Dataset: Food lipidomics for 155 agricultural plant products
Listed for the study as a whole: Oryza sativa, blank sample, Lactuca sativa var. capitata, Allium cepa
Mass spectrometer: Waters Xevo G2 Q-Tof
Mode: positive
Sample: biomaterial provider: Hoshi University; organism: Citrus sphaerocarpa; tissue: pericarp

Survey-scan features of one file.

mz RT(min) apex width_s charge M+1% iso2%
538.253 0.94 3.3e2 3 - - -
453.328 0.95 5.1e2 3 - - -
215.018 0.95 4.2e2 4 - - -
547.378 0.95 6.3e2 7 - - -
544.328 0.96 5.5e2 2 - - -
454.262 0.96 3.6e2 2 - - -
397.275 0.96 1.3e3 7 - - -
472.273 0.96 5.5e2 1 - - -
144.983 0.96 5.3e2 2 - - -
560.395 0.96 5.0e2 5 - - -
118.086 0.97 3.5e2 4 - - -
420.124 0.97 3.1e2 1 - - -
476.264 0.97 1.2e3 5 - - -
221.117 0.97 1.0e3 2 - - -
294.206 0.97 8.2e2 3 - - -
491.293 0.97 6.1e2 1 - - -
486.356 0.97 4.1e2 2 - - -
393.234 0.98 8.0e2 2 - - -
419.137 0.98 6.0e2 3 - - -
603.191 0.98 3.3e2 2 - - -
471.272 0.98 1.1e3 1 - - -
460.236 0.98 1.0e3 2 - - -
182.988 0.98 4.6e2 3 - - -
222.125 0.98 3.3e2 3 - - -
537.246 0.99 4.1e2 2 - - -
222.120 0.99 3.5e2 3 - - -
218.092 0.99 5.8e2 3 - - -
177.054 0.99 5.1e2 9 - - -
170.129 0.99 4.5e2 27 - - -
203.106 0.99 4.4e2 3 - - -
398.274 0.99 3.7e2 1 - - -
435.298 0.99 3.3e2 1 - - -
171.149 1.00 6.8e2 20 - - -
277.179 1.00 4.8e2 8 - - -
244.106 1.00 3.4e2 2 - - -
470.334 1.01 5.3e2 4 - - -
490.284 1.01 4.4e2 4 - - -
188.960 1.01 7.7e2 7 - - -
397.269 1.02 7.7e2 3 - - -
304.290 1.02 4.4e2 2 - - -
689.235 1.02 3.3e2 2 - - -
149.932 1.03 9.0e2 7 - - -
271.134 1.03 4.1e2 2 - - -
221.117 1.04 1.3e3 3 - - -
215.014 1.04 4.3e2 2 - - -
433.155 1.04 3.9e2 1 - - -
389.118 1.04 4.2e2 3 - - -
398.278 1.04 3.4e2 2 - - -
171.153 1.05 5.1e2 2 - - -
235.091 1.05 4.9e2 2 - - -
221.114 1.05 1.2e3 2 - - -
190.960 1.05 6.4e2 7 - - -
419.131 1.05 5.2e2 2 - - -
204.078 1.06 3.9e2 2 - - -
197.002 1.06 3.4e2 3 - - -
244.103 1.07 3.7e2 3 - - -
189.054 1.07 1.2e3 2 - - -
203.070 1.08 1.1e3 7 - - -
199.171 1.08 3.4e2 2 - - -
203.067 1.08 7.9e2 3 - - -
235.097 1.08 4.4e2 2 - - -
218.091 1.08 4.3e2 1 - - -
182.982 1.08 4.1e2 2 - - -
460.326 1.10 5.8e2 6 - - -
478.333 1.10 3.5e2 2 - - -
188.959 1.11 5.1e2 1 - - -
427.215 1.11 3.8e2 2 - - -
193.050 1.11 5.4e2 4 - - -
197.002 1.11 3.6e2 2 - - -
155.974 1.12 4.2e2 1 - - -
147.932 1.12 8.3e2 6 - - -
397.280 1.12 3.7e2 2 - - -
473.249 1.13 5.9e2 2 - - -
129.104 1.13 3.2e2 3 - - -
111.095 1.14 3.1e2 1 - - -
537.254 1.14 3.1e2 2 - - -
538.247 1.15 3.6e2 2 - - -
433.145 1.15 3.5e2 3 - - -
457.333 1.15 3.3e2 4 - - -
207.158 1.15 3.1e2 5 - - -
231.098 1.15 3.2e2 3 - - -
397.261 1.16 4.3e2 4 - - -
469.329 1.16 8.4e2 4 - - -
381.281 1.16 4.8e2 3 - - -
188.955 1.16 7.5e2 2 - - -
451.322 1.16 3.6e2 6 - - -
300.170 1.17 8.3e2 4 - - -
302.208 1.17 5.3e2 1 - - -
196.999 1.17 4.3e2 2 - - -
537.248 1.18 8.4e2 2 - - -
381.273 1.18 6.1e2 2 - - -
199.170 1.18 3.8e2 1 - - -
118.086 1.18 3.1e2 2 - - -
190.956 1.19 7.2e2 3 - - -
419.139 1.19 4.7e2 2 - - -
546.379 1.19 5.8e2 4 - - -
473.237 1.19 4.2e2 4 - - -
537.241 1.20 8.5e2 2 - - -
427.213 1.20 5.1e2 3 1 34 -
560.402 1.20 3.9e2 1 - - -
441.300 1.21 7.2e2 2 - - -
400.213 1.21 3.2e2 6 - - -
397.277 1.22 6.0e2 3 - - -
128.111 1.22 5.4e2 5 - - -
363.262 1.24 8.6e2 3 1 26 -
277.214 1.24 8.5e2 8 - - -
381.279 1.26 1.3e3 8 - - -
590.442 1.27 4.0e2 4 - - -
317.287 1.28 8.5e2 5 - - -
513.354 1.28 6.5e2 5 - - -
530.383 1.28 5.7e2 7 1 47 -
128.103 1.28 3.2e2 2 - - -
537.244 1.29 4.6e2 3 - - -
299.275 1.29 4.2e2 2 - - -
363.269 1.29 6.6e2 3 - - -
188.960 1.29 5.9e2 7 - - -
513.346 1.29 5.2e2 4 - - -
659.218 1.29 8.3e2 4 - - -
618.325 1.29 8.0e2 6 - - -
562.407 1.29 5.3e2 8 - - -
190.961 1.29 4.5e2 3 - - -
423.284 1.29 3.7e2 3 - - -
220.036 1.29 3.7e2 6 - - -
414.225 1.29 3.2e2 7 - - -
167.032 1.29 3.1e2 6 - - -
209.080 1.30 7.3e2 4 - - -
298.276 1.30 4.9e2 2 - - -
317.292 1.30 1.1e3 3 - - -
205.087 1.31 9.0e2 6 1 16 -
197.000 1.31 3.1e2 2 - - -
518.322 1.31 1.0e3 4 - - -
280.268 1.31 5.3e2 3 - - -
476.280 1.31 5.3e2 2 - - -
265.144 1.31 4.5e2 4 - - -
513.370 1.31 4.5e2 3 - - -
190.958 1.32 5.4e2 3 - - -
203.031 1.32 4.9e2 1 - - -
483.357 1.32 3.6e2 2 - - -
155.974 1.32 3.8e2 1 - - -
451.313 1.32 7.5e2 2 - - -
335.255 1.32 6.1e2 2 - - -
137.131 1.33 7.0e2 1 - - -
150.027 1.33 6.4e2 4 - - -
471.354 1.33 4.1e2 3 - - -
191.071 1.33 3.8e2 4 - - -
562.398 1.33 3.4e2 2 - - -
280.263 1.33 6.3e2 2 - - -
170.131 1.33 5.6e2 3 - - -
267.171 1.34 4.1e2 4 - - -
188.958 1.34 5.0e2 4 - - -
171.143 1.35 4.1e2 3 - - -
519.316 1.35 3.1e2 2 - - -
205.092 1.35 5.3e2 1 - - -
381.272 1.35 4.3e2 2 - - -
197.001 1.36 4.9e2 2 - - -
471.344 1.36 4.5e2 3 - - -
203.033 1.36 4.9e2 2 - - -
111.090 1.36 4.1e2 2 - - -
548.394 1.36 3.9e2 2 - - -
451.325 1.36 3.9e2 5 - - -
802.498 1.37 4.7e2 4 - - -
285.188 1.37 3.1e2 2 - - -
298.278 1.38 4.5e2 1 - - -
316.322 1.39 3.8e2 3 - - -
576.439 1.39 3.7e2 2 - - -
399.298 1.39 9.7e2 2 - - -
419.122 1.40 3.4e2 3 - - -
488.364 1.40 3.0e2 3 - - -
149.933 1.41 6.4e2 4 - - -
170.128 1.41 8.0e2 2 - - -
363.266 1.42 6.0e2 1 - - -
803.499 1.42 3.2e2 2 - - -
519.321 1.42 3.7e2 4 - - -
285.183 1.42 3.5e2 3 - - -
455.312 1.42 4.6e2 4 - - -
215.015 1.42 4.3e2 2 - - -
471.335 1.42 3.4e2 4 - - -
188.956 1.43 6.2e2 2 - - -
197.005 1.43 4.2e2 4 - - -
471.345 1.43 5.0e2 4 - - -
169.131 1.43 4.4e2 2 - - -
147.932 1.44 1.1e3 9 - - -
363.268 1.44 7.6e2 6 - - -
409.198 1.44 3.6e2 1 - - -
241.204 1.44 3.3e2 2 - - -
419.141 1.44 3.1e2 15 - - -
760.456 1.44 3.8e2 3 - - -
155.973 1.44 3.6e2 2 - - -
573.405 1.45 3.8e2 2 - - -
353.135 1.46 3.3e2 2 - - -
573.397 1.46 6.2e2 3 - - -
456.309 1.46 5.5e2 2 - - -
804.517 1.47 4.8e2 3 - - -
435.324 1.47 3.5e2 6 - - -
381.278 1.47 1.3e3 4 - - -
544.396 1.47 5.4e2 4 - - -
149.929 1.47 4.8e2 1 - - -
455.316 1.47 8.8e2 5 - - -
590.452 1.47 4.0e2 2 - - -
125.109 1.47 3.1e2 1 - - -
